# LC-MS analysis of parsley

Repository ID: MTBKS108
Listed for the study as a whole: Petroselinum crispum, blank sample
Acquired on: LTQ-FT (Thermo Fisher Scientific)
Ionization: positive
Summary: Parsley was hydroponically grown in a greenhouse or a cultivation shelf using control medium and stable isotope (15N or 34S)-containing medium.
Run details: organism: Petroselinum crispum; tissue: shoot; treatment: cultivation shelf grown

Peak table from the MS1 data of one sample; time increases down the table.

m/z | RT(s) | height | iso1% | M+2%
220.169 | 4559 | 3.3e5 | 20 | 2
220.169 | 4566 | 5.6e5 | 14 | -
220.170 | 4587 | 1.7e5 | - | -
518.324 | 4633 | 5.0e5 | 24 | 3
1102.318 | 4674 | 1.7e5 | - | -
1469.420 | 4674 | 1.6e5 | 217 | -
1102.819 | 4676 | 5.5e5 | 18 | -
1102.569 | 4676 | 3.9e5 | 124 | -
1103.321 | 4676 | 3.3e5 | 8 | -
478.292 | 4694 | 1.5e6 | 20 | 2
341.211 | 4694 | 1.9e5 | 18 | 4
359.222 | 4696 | 1.9e5 | 21 | 3
599.409 | 4707 | 8.1e5 | 41 | 8
637.379 | 4740 | 1.4e5 | 33 | 6
655.389 | 4742 | 6.2e5 | 29 | 6
672.416 | 4742 | 2.6e5 | 34 | 8
478.292 | 4776 | 2.0e6 | 20 | 2
234.185 | 4792 | 2.5e5 | 27 | -
599.409 | 4796 | 1.5e5 | 43 | 9
234.185 | 4804 | 4.9e5 | 16 | 1
234.185 | 4817 | 2.5e5 | - | -
520.339 | 4891 | 2.8e6 | 23 | 3
583.414 | 4919 | 1.6e6 | 39 | 7
455.240 | 4953 | 1.8e5 | 30 | -
433.258 | 4956 | 1.1e6 | 23 | 1
471.214 | 4956 | 1.8e5 | 29 | 4
355.227 | 4962 | 4.6e5 | 25 | 3
373.237 | 4962 | 4.5e5 | 21 | -
520.328 | 4984 | 1.9e5 | 26 | -
1039.674 | 4986 | 2.3e5 | 59 | 18
520.339 | 4988 | 4.5e6 | 22 | 2
454.292 | 5022 | 1.7e6 | 18 | 1
343.227 | 5049 | 1.8e5 | 26 | 4
248.201 | 5153 | 1.6e5 | 18 | -
233.044 | 5159 | 1.9e5 | 12 | -
301.107 | 5161 | 2.9e5 | 18 | -
203.033 | 5210 | 2.2e5 | 18 | -
244.060 | 5212 | 1.7e5 | - | -
203.033 | 5216 | 4.5e5 | 9 | -
271.096 | 5218 | 6.8e5 | 16 | 1
244.060 | 5218 | 2.0e5 | 15 | -
203.034 | 5219 | 4.4e5 | 11 | -
560.159 | 5219 | 1.6e5 | 86 | -
496.339 | 5365 | 3.0e6 | 23 | 2
991.673 | 5365 | 2.2e5 | 52 | 16
522.355 | 5410 | 1.9e5 | 26 | 1
618.428 | 5498 | 4.5e5 | 39 | 9
601.425 | 5500 | 1.7e5 | 40 | 10
522.355 | 5592 | 2.6e5 | 26 | 3
618.428 | 5637 | 4.8e5 | 40 | 10
617.420 | 5637 | 2.1e5 | - | -
583.415 | 5637 | 1.5e5 | 38 | 8
645.400 | 5681 | 2.2e5 | 40 | 8
663.410 | 5685 | 3.3e5 | 34 | 7
698.447 | 5688 | 7.8e5 | 35 | -
719.377 | 5690 | 5.3e5 | 36 | 7
703.403 | 5692 | 2.7e5 | 36 | 7
617.420 | 5715 | 2.2e5 | 35 | -
393.203 | 5724 | 5.4e5 | 20 | -
353.211 | 5724 | 2.9e5 | 24 | -
371.222 | 5724 | 2.4e5 | 26 | -
409.178 | 5724 | 1.6e5 | 23 | 6
710.448 | 5726 | 2.2e5 | 41 | 9
731.377 | 5726 | 1.9e5 | 35 | 4
693.421 | 5726 | 1.6e5 | 47 | 9
618.428 | 5745 | 3.9e5 | 42 | 10
959.493 | 5940 | 3.9e5 | - | -
617.421 | 5940 | 2.9e5 | 44 | 9
599.409 | 5942 | 1.7e6 | 37 | -
938.563 | 5942 | 7.0e5 | 53 | 14
903.527 | 5942 | 2.9e5 | 53 | 18
615.404 | 5950 | 1.2e6 | 35 | -
581.399 | 5964 | 2.6e5 | - | -
655.376 | 5964 | 1.7e5 | - | -
939.567 | 5980 | 3.3e5 | - | -
794.506 | 5980 | 2.4e5 | 41 | 10
960.496 | 5980 | 2.2e5 | - | -
583.415 | 6005 | 3.2e5 | 41 | 8
600.418 | 6007 | 2.5e5 | 44 | -
959.493 | 6013 | 4.3e5 | 52 | 16
938.563 | 6015 | 5.5e5 | 53 | -
618.428 | 6024 | 5.5e5 | 36 | 18
726.479 | 6026 | 3.5e5 | 39 | -
747.409 | 6026 | 1.8e5 | 40 | -
619.431 | 6026 | 1.7e5 | 56 | 10
794.506 | 6028 | 3.1e5 | 44 | 12
815.435 | 6028 | 2.4e5 | 41 | 11
600.419 | 6035 | 1.6e5 | 34 | -
601.426 | 6055 | 2.0e5 | 45 | 11
618.428 | 6057 | 1.3e6 | - | -
619.435 | 6057 | 9.3e5 | 28 | 6
617.421 | 6059 | 2.6e5 | - | -
600.419 | 6068 | 1.7e5 | - | -
592.549 | 6070 | 3.0e5 | 37 | 7
794.506 | 6075 | 2.2e5 | 39 | 7
780.526 | 6079 | 4.6e5 | 40 | 10
801.456 | 6079 | 1.6e5 | 37 | -
745.489 | 6081 | 2.2e5 | 52 | 11
583.436 | 6081 | 1.9e5 | 36 | -
623.250 | 6081 | 1.7e5 | 39 | 8
